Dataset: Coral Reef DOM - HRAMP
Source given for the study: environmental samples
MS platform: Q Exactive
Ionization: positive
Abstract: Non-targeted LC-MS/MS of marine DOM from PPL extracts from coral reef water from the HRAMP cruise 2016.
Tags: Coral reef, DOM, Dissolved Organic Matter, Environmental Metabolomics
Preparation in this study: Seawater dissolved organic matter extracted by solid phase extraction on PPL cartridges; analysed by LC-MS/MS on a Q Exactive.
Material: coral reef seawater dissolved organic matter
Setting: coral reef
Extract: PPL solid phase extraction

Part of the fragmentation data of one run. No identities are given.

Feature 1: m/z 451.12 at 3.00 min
# mz|relative abundance
451.1168|100
130.1591|18
331.1732|15
433.1582|11
433.1133|9
447.3471|7
371.1605|4
387.1077|3
331.1190|3
434.1546|3

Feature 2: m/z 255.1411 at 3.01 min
# mz|relative abundance
255.1413|100
195.1202|27
141.0368|19
97.0107|7
101.0420|7
113.0419|6
159.0476|6
87.0264|4
161.1326|4
99.0263|3

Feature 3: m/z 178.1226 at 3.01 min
# mz|relative abundance
178.1227|100
119.0493|37
91.0543|11
160.0760|1
88.0216|1

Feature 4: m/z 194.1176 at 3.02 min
# mz|relative abundance
194.1176|100
135.0441|40
150.0915|10
176.0703|5
176.1068|5
107.0491|3
166.1226|3
148.1117|2
168.1023|2
149.0235|2

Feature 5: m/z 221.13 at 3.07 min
# mz|relative abundance
221.1289|100
203.1180|99
175.1238|8
188.0947|7
160.0996|4
174.9849|3
174.0789|3
119.0855|2
175.0876|2
161.0961|2

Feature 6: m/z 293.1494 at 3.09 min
# mz|relative abundance
293.1495|100
275.1382|22
162.0912|7
261.1241|5
127.0503|4
275.1013|4
247.1445|3
136.0756|3
276.1222|3
257.1279|3

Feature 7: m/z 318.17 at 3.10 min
# mz|relative abundance
318.1706|100
300.1661|3
283.1137|2
265.1066|2
237.0752|2
272.1651|2
283.0836|2
300.1307|1
301.1255|1
151.0752|1

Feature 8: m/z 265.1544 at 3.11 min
# mz|relative abundance
265.1550|100
247.1442|49
219.1500|9
247.1090|7
229.1347|5
128.0708|2
206.1175|2
203.1178|2
248.1280|2
138.1026|2

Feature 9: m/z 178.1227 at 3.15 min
# mz|relative abundance
178.1227|100
119.0493|38
91.0543|11
160.0756|1
88.0217|1

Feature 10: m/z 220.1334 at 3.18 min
# mz|relative abundance
220.1337|100
188.1070|45
202.1224|13
173.0839|7
202.0864|6
174.0910|5
162.0911|4
148.0755|2
146.0600|2
190.1230|2

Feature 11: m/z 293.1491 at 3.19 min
# mz|relative abundance
293.1496|100
275.1386|18
247.1468|4
261.1246|4
275.1030|4
136.0756|3
276.1216|3
248.1278|3
231.1491|2
243.1121|2

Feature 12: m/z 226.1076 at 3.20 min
# mz|relative abundance
226.1076|100
208.0970|80
137.0598|75
209.0807|11
180.1013|9
184.9699|7
84.0808|6
81.0700|6
109.0649|2
182.0805|2

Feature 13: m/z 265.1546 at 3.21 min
# mz|relative abundance
265.1549|100
247.1443|34
229.1344|13
219.1513|5
247.1111|4
203.1538|4
124.0760|3
220.0970|3
219.1013|3
248.0911|3

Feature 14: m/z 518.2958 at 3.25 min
# mz|relative abundance
88.0394|100
157.0861|57
482.2749|40
518.2933|40
377.2325|35
500.2863|33
139.0754|28
95.0492|16
172.0968|13
154.0862|7

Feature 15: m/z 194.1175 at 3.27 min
# mz|relative abundance
194.1178|100
135.0441|47
136.0757|7
107.0492|4
176.0706|3
176.1070|2
176.1435|2
177.0743|2
148.0757|2
148.1124|2

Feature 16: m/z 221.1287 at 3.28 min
# mz|relative abundance
221.1288|100
203.1178|46
174.0789|13
175.0871|9
177.1388|3
174.9846|2
204.0653|2
105.0701|1
161.0961|1
203.1562|1

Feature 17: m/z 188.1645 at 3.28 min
# mz|relative abundance
188.1646|100
142.1228|75
88.0758|52
123.1169|6
170.0602|6
132.1020|5
85.0649|1
81.0702|1
114.0915|1
170.1539|1

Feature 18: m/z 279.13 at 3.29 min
# mz|relative abundance
147.0918|100
279.1338|52
261.1235|13
120.0809|5
149.0235|4
261.1610|4
234.1125|4
229.0975|4
233.1283|4
173.0957|4

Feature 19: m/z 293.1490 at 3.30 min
# mz|relative abundance
293.1495|100
275.1385|18
231.1500|11
261.1230|8
243.1127|6
275.1027|6
136.0761|5
124.0758|4
152.0709|4
154.0499|3

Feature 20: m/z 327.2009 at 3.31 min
# mz|relative abundance
89.0598|100
133.0860|55
327.2050|11
177.1123|10
87.0442|3
310.1276|2
309.1466|2
283.1747|2
221.1399|1
245.1198|1

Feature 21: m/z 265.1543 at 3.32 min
# mz|relative abundance
265.1550|100
229.1339|32
247.1442|30
130.0500|28
136.0758|8
247.1108|7
84.0446|6
91.0544|6
201.1403|5
129.0656|4

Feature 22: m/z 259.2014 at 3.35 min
# mz|relative abundance
259.2021|100
242.1753|87
114.0915|73
146.1177|44
129.0911|17
199.1328|11
125.0599|8
227.1756|7
96.0809|7
97.0650|5

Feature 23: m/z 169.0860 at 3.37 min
# mz|relative abundance
111.0441|100
169.0862|69
109.0649|22
123.0805|13
151.0756|11
81.0701|6
95.0492|6
97.0285|6
141.0547|3
83.0493|3

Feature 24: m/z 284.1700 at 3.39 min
# mz|relative abundance
117.0547|100
267.1440|21
89.0598|19
133.0860|14
161.0810|6
87.0441|3
266.1017|3
207.1231|2
266.1446|2
103.0392|2

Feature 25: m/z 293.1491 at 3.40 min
# mz|relative abundance
293.1495|100
275.1388|32
261.1231|11
243.1131|10
248.1276|5
247.1434|5
257.1296|5
275.1007|4
124.0755|4
136.0760|4

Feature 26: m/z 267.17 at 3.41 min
# mz|relative abundance
267.1701|100
117.0547|60
231.1495|34
249.1600|25
89.0598|14
133.0860|9
203.1546|7
205.1702|3
250.1076|3
249.1236|3

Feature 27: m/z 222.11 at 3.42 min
# mz|relative abundance
222.1124|100
204.1021|88
175.0629|13
176.0706|12
204.1378|11
176.1069|6
119.0492|4
178.1222|4
163.0399|3
147.0682|3

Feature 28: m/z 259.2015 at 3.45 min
# mz|relative abundance
259.2017|100
242.1751|81
114.0914|71
146.1176|42
129.0910|18
227.1759|7
96.0808|6
241.1913|4
97.0648|3
79.0545|2

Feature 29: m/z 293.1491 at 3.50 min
# mz|relative abundance
293.1492|100
275.1390|61
261.1232|9
276.1225|8
258.1125|7
247.1458|7
229.1353|6
150.0914|5
138.0913|5
138.0546|4

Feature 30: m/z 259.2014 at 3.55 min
# mz|relative abundance
259.2016|100
242.1751|96
114.0915|69
146.1176|51
129.0911|20
142.0323|13
97.0649|9
227.1757|8
96.0808|7
177.0915|5

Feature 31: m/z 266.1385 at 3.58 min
# mz|relative abundance
266.1387|100
248.1279|31
85.0286|30
230.1175|13
194.1175|13
207.0655|6
248.0916|5
202.1224|4
222.1132|4
230.0828|3

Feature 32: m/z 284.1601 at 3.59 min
# mz|relative abundance
284.1598|100
266.1508|21
170.0925|9
248.1417|5
266.1017|4
240.1346|3
220.0978|3
238.1085|3
156.0770|3
222.1606|2

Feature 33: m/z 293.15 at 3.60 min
# mz|relative abundance
293.1492|100
275.1392|41
247.1453|9
261.1233|7
248.1277|5
233.1281|3
124.0760|3
276.1230|2
202.1227|2
230.1171|2

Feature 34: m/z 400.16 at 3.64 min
# mz|relative abundance
365.1235|100
400.1636|91
347.1126|64
319.1176|55
383.1351|54
301.1064|39
255.0987|38
347.1494|34
337.1291|33
273.1116|29

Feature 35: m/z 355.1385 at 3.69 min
# mz|relative abundance
355.1367|100
337.1321|54
273.1121|44
291.1233|41
319.1186|40
231.1004|31
338.1233|30
189.0910|27
245.1169|26
203.1070|25

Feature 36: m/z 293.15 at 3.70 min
# mz|relative abundance
293.1492|100
275.1397|26
248.1283|16
261.1234|7
276.1229|6
247.1432|6
138.0916|5
204.1383|5
220.0979|5
124.0762|4

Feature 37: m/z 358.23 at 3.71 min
# mz|relative abundance
189.0942|100
277.1463|51
95.0160|26
145.0682|23
323.1125|20
147.0473|17
77.0056|14
341.1223|12
295.1560|12
89.0599|9

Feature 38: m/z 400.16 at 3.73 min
# mz|relative abundance
365.1231|100
174.0550|73
400.1626|65
319.1174|63
192.0654|59
383.1313|57
347.1127|53
365.1606|44
337.1277|41
347.1442|40

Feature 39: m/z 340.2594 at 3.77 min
# mz|relative abundance
322.2484|100
340.2594|89
209.1647|57
114.0913|25
227.1754|24
96.0807|22
113.1072|11
226.1914|7
228.1592|2
208.1806|2

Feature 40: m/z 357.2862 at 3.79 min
# mz|relative abundance
340.2597|100
322.2487|77
209.1649|27
227.1757|15
114.0914|10
96.0808|8
113.1076|3
226.1919|3
247.0965|2
275.1270|1

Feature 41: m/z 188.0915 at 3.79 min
# mz|relative abundance
128.0706|100
146.0812|82
156.0656|43
114.0550|41
86.0602|18
96.0444|17
188.0914|9
170.0602|5
82.0289|5
173.0835|4

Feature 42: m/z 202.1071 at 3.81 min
# mz|relative abundance
142.0863|100
160.0969|72
170.0812|33
128.0706|27
100.0393|19
96.0444|14
114.0550|13
202.1069|12
156.0655|12
100.0757|11

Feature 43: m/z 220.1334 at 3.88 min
# mz|relative abundance
188.1070|100
220.1336|82
173.0836|20
148.0756|5
146.0602|5
164.0703|5
202.1230|4
174.0908|4
190.1227|3
162.0915|3

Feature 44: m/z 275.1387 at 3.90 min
# mz|relative abundance
275.1389|100
258.1124|19
214.1228|16
257.1290|9
215.1067|7
93.0698|3
105.0700|3
107.0854|3
150.0906|2
110.0600|2

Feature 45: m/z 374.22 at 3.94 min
# mz|relative abundance
145.0681|100
95.0160|55
147.0473|46
77.0056|34
189.0942|32
321.1731|23
233.1203|16
191.0732|7
321.1335|6
339.1081|5

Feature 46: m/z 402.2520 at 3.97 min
# mz|relative abundance
145.0680|100
147.0472|40
321.1727|38
189.0940|37
95.0161|37
367.1396|24
233.1201|22
77.0056|19
321.1331|15
349.1290|15

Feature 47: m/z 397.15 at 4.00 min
# mz|relative abundance
397.1478|100
379.1438|50
361.1289|45
333.1350|43
315.1228|31
351.1476|26
380.1334|26
365.1306|26
301.1073|25
273.1121|24

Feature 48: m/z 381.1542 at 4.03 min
# mz|relative abundance
381.1590|100
363.1489|60
345.1358|46
349.1380|44
115.0756|40
317.1395|32
257.1179|32
363.1093|31
227.1065|30
285.1134|30

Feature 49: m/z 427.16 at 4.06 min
# mz|relative abundance
409.1510|100
345.1339|95
391.1410|95
395.1343|79
285.1122|76
303.1225|64
257.1174|64
392.1379|61
313.1065|61
410.1461|60

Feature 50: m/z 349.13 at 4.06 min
# mz|relative abundance
349.1319|100
331.1599|24
331.1195|19
303.1275|13
285.1124|13
317.1465|12
257.1168|12
159.0804|11
243.1379|11
317.1119|11

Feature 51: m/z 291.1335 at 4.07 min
# mz|relative abundance
291.1329|100
245.1289|67
124.0758|37
273.1226|19
274.1071|10
246.1122|9
247.1444|7
136.0759|5
157.1015|4
143.0861|4

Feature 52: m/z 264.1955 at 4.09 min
# mz|relative abundance
264.1957|100
121.1012|22
124.1121|11
98.0965|8
107.0856|8
149.0963|7
167.1069|6
123.1168|4
220.2061|3
246.1120|2

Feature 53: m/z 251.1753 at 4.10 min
# mz|relative abundance
251.1753|100
233.1652|49
101.0598|19
234.1129|15
205.1709|10
206.1170|8
191.1063|6
205.1216|5
145.1018|5
233.1177|5

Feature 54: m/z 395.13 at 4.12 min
# mz|relative abundance
395.1327|100
377.1288|35
331.1163|27
377.1671|24
285.1122|21
349.1314|20
359.1085|20
271.0972|19
313.1429|19
359.1551|19

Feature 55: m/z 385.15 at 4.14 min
# mz|relative abundance
303.1225|100
367.1407|83
321.1335|77
349.1277|74
215.1075|69
289.1069|67
275.1265|64
229.1223|64
243.1025|63
203.1071|63

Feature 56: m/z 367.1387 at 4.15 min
# mz|relative abundance
351.1465|100
333.1335|77
287.1275|73
307.1760|72
245.1167|62
273.1124|58
231.1015|58
305.1395|56
352.1413|56
305.1072|55

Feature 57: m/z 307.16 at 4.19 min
# mz|relative abundance
307.1643|100
289.1544|69
275.1382|10
257.1291|7
261.1607|6
229.1328|5
243.1009|5
289.1130|4
243.1361|4
187.1117|4

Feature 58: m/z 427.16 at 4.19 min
# mz|relative abundance
363.1470|100
409.1494|97
345.1342|97
391.1405|91
331.1182|67
257.1171|66
215.1070|65
285.1126|56
392.1386|56
410.1483|54

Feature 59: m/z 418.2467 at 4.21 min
# mz|relative abundance
147.0472|100
145.0680|57
95.0160|57
77.0056|30
189.0941|27
365.1992|16
191.0734|15
235.0995|9
121.0316|8
165.0579|7

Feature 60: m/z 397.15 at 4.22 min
# mz|relative abundance
397.1480|100
379.1395|44
315.1224|35
291.1323|31
361.1291|27
319.1200|26
287.1276|26
301.1072|24
333.1344|24
227.1072|22

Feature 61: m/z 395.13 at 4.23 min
# mz|relative abundance
395.1322|100
377.1206|28
377.1687|25
331.1180|20
359.1525|19
349.1278|17
227.1067|16
271.1297|15
285.1122|14
313.1124|14

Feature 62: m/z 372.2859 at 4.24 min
# mz|relative abundance
372.2861|100
242.1751|38
114.0914|33
259.2015|25
355.2599|14
146.1176|13
227.1757|9
129.0911|6
96.0809|5
354.2752|5

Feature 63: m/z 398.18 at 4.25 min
# mz|relative abundance
363.1450|100
381.1584|75
345.1338|74
363.1072|56
317.1380|48
380.1308|48
334.1308|42
320.1142|38
366.1581|36
381.1172|35

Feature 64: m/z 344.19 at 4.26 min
# mz|relative abundance
344.1859|100
148.1122|70
309.1328|4
291.1225|4
309.0963|3
243.1016|3
327.1438|3
263.1284|2
263.0907|2
281.1011|2

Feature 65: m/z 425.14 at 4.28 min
# mz|relative abundance
425.1402|100
407.1301|41
361.1279|32
315.1228|28
329.1026|27
389.1163|26
389.1690|26
343.1169|25
255.1019|23
301.1077|22

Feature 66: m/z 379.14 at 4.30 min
# mz|relative abundance
379.1391|100
361.1310|27
361.1704|22
315.1233|19
347.1222|17
333.1353|16
343.1187|14
301.1089|13
343.1539|13
227.1059|13

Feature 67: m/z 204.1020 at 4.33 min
# mz|relative abundance
176.1072|100
204.1021|82
189.0786|72
161.0836|9
148.1122|2
160.0871|2
141.0912|1
137.0603|1
187.0963|1

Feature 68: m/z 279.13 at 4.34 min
# mz|relative abundance
144.0655|100
84.0445|24
136.0757|14
91.0543|12
143.0815|12
83.0605|5
279.1313|5
116.0705|4
161.0922|2
247.1086|2

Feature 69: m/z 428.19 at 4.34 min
# mz|relative abundance
393.1557|100
393.1164|89
375.1459|84
347.1501|63
329.1383|60
347.1121|55
365.1204|45
411.1664|40
411.1269|37
375.1002|37

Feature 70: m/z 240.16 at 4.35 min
# mz|relative abundance
204.1384|100
222.1490|98
84.0809|81
240.1589|27
96.0809|24
145.1013|20
94.0652|13
126.0913|13
159.1166|13
152.1068|12

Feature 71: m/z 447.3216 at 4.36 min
# mz|relative abundance
373.2852|100
447.3213|99
138.1278|83
305.2219|23
355.2744|22
429.3110|21
379.2597|11
212.1649|8
201.1275|7
155.1545|6

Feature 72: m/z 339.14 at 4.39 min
# mz|relative abundance
339.1430|100
321.1356|39
215.1068|30
275.1280|29
303.1227|27
201.0909|25
261.1137|22
307.1259|21
173.0958|20
243.1012|19

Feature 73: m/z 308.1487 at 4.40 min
# mz|relative abundance
290.1383|100
308.1490|87
230.1177|27
276.1217|12
262.1435|11
258.1119|6
202.1228|3
188.1066|3
234.1114|2
290.2089|2

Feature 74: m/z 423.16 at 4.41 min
# mz|relative abundance
423.1660|100
405.1612|37
299.1279|23
359.1527|22
387.1475|21
345.1360|18
391.1477|17
377.1681|16
327.1240|16
405.1167|16

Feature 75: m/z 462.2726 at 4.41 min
# mz|relative abundance
147.0472|100
95.0159|43
145.0680|24
191.0734|24
77.0056|23
189.0941|11
121.0316|6
165.0579|6
409.2256|6
235.0996|5

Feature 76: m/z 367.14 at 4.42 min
# mz|relative abundance
367.1382|100
349.1313|47
331.1173|33
303.1228|31
243.1012|30
321.1346|28
257.1173|28
173.0964|25
285.1119|25
229.1225|25

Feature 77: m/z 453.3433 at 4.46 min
# mz|relative abundance
453.3435|100
435.3330|72
209.1648|42
322.2485|40
114.0913|35
96.0807|12
228.1594|12
226.1915|11
113.1073|7
340.2596|6

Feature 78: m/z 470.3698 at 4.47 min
# mz|relative abundance
453.3437|100
435.3332|49
322.2487|23
209.1649|20
114.0914|14
226.1916|6
96.0808|5
228.1596|5
340.2599|4
227.1757|3

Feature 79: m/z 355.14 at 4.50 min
# mz|relative abundance
355.1364|100
337.1299|52
291.1227|43
319.1172|35
203.1066|31
231.1019|29
245.1174|29
189.0911|26
277.1074|26
320.1140|26

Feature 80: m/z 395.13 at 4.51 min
# mz|relative abundance
395.1317|100
377.1200|28
377.1661|27
359.1509|25
363.1553|19
349.1300|18
285.1120|18
331.1232|17
331.1489|17
313.1429|16

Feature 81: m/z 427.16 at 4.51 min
# mz|relative abundance
345.1331|100
331.1173|99
363.1448|93
391.1377|86
285.1120|85
409.1470|79
410.1490|73
241.1230|68
392.1384|65
215.1069|63

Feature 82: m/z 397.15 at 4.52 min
# mz|relative abundance
379.1378|100
333.1367|96
361.1279|91
287.1276|82
315.1224|70
301.1069|67
273.1122|66
351.1482|63
245.1180|62
227.1074|61

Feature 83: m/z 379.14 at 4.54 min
# mz|relative abundance
379.1385|100
361.1303|26
347.1598|26
361.1701|20
347.1187|15
315.1235|15
343.1535|14
241.1225|13
213.1275|13
333.1349|13

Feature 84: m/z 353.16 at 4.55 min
# mz|relative abundance
353.1595|100
335.1520|39
289.1432|33
317.1383|27
335.1134|24
229.1219|23
304.1412|22
289.1070|21
261.1110|20
243.1381|19

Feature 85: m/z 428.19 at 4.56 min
# mz|relative abundance
393.1558|100
375.1440|84
393.1162|81
347.1494|65
329.1379|58
347.1125|47
411.1718|43
365.1180|42
315.1223|42
357.1333|41

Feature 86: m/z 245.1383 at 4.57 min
# mz|relative abundance
111.0442|100
245.1392|62
101.0598|43
129.0547|36
83.0494|26
187.0967|24
169.0860|18
147.0653|8
95.0856|7
123.0807|6

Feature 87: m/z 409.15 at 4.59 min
# mz|relative abundance
409.1483|100
391.1370|37
345.1353|25
363.1448|21
285.1117|19
299.1275|18
215.1071|17
327.1223|17
373.1263|17
377.1251|16

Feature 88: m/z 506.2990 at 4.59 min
# mz|relative abundance
147.0472|100
95.0160|42
191.0734|25
77.0056|22
145.0680|19
189.0942|10
121.0316|6
165.0579|6
235.0996|6
453.2516|4

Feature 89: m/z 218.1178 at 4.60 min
# mz|relative abundance
203.0940|100
218.1178|74
202.0863|22
174.0921|9
199.9530|2
83.0491|2
200.0709|2
190.1232|1
156.0735|1
120.0655|1

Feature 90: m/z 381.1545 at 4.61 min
# mz|relative abundance
381.1543|100
363.1469|32
349.1369|29
345.1345|27
317.1391|25
229.1226|20
257.1172|20
303.1242|20
271.1324|18
285.1123|18

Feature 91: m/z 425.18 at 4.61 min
# mz|relative abundance
425.1809|100
407.1342|29
361.1269|26
407.1841|24
283.1319|21
213.0914|21
343.1205|20
257.1162|20
347.1138|20
301.1069|19

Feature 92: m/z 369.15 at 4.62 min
# mz|relative abundance
369.1520|100
333.1338|39
351.1456|32
305.1376|31
287.1272|31
245.1175|29
273.1118|26
231.1012|24
217.1229|24
203.1066|23

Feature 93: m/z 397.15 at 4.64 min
# mz|relative abundance
397.1469|100
379.1352|32
287.1275|27
333.1332|25
273.1122|21
315.1224|21
319.1184|19
361.1262|19
301.1070|17
255.1387|16

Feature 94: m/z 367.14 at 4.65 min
# mz|relative abundance
367.1366|100
349.1294|29
303.1230|27
349.1671|20
321.1347|20
257.1172|19
229.1224|19
331.1544|18
215.1069|18
285.1120|18

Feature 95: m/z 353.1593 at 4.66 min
# mz|relative abundance
353.1594|100
335.1508|39
289.1430|31
317.1381|31
215.1069|27
229.1221|26
173.0963|23
335.1129|23
275.1287|23
289.1079|22

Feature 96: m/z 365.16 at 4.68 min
# mz|relative abundance
365.1617|100
347.1514|41
333.1419|35
301.1429|31
241.1223|26
347.1134|25
329.1386|25
227.1068|23
319.1551|22
259.1326|22

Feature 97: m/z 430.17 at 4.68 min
# mz|relative abundance
395.1299|100
349.1281|74
377.1222|68
377.1599|55
335.1119|52
367.1375|51
331.1170|47
317.1016|44
289.1062|41
395.1723|38

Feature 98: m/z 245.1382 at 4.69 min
# mz|relative abundance
111.0441|100
245.1385|64
101.0598|45
129.0546|37
187.0965|27
83.0493|23
169.0860|19
147.0653|9
95.0856|6
123.0803|5

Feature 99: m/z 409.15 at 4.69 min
# mz|relative abundance
409.1480|100
391.1367|25
345.1343|23
313.1068|17
377.1280|17
373.1242|16
327.1226|15
391.1806|15
285.1121|15
331.1198|14

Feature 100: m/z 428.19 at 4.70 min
# mz|relative abundance
393.1587|100
375.1437|86
347.1489|69
393.1158|66
329.1378|52
315.1218|50
287.1269|49
411.1737|48
333.1330|47
301.1426|47
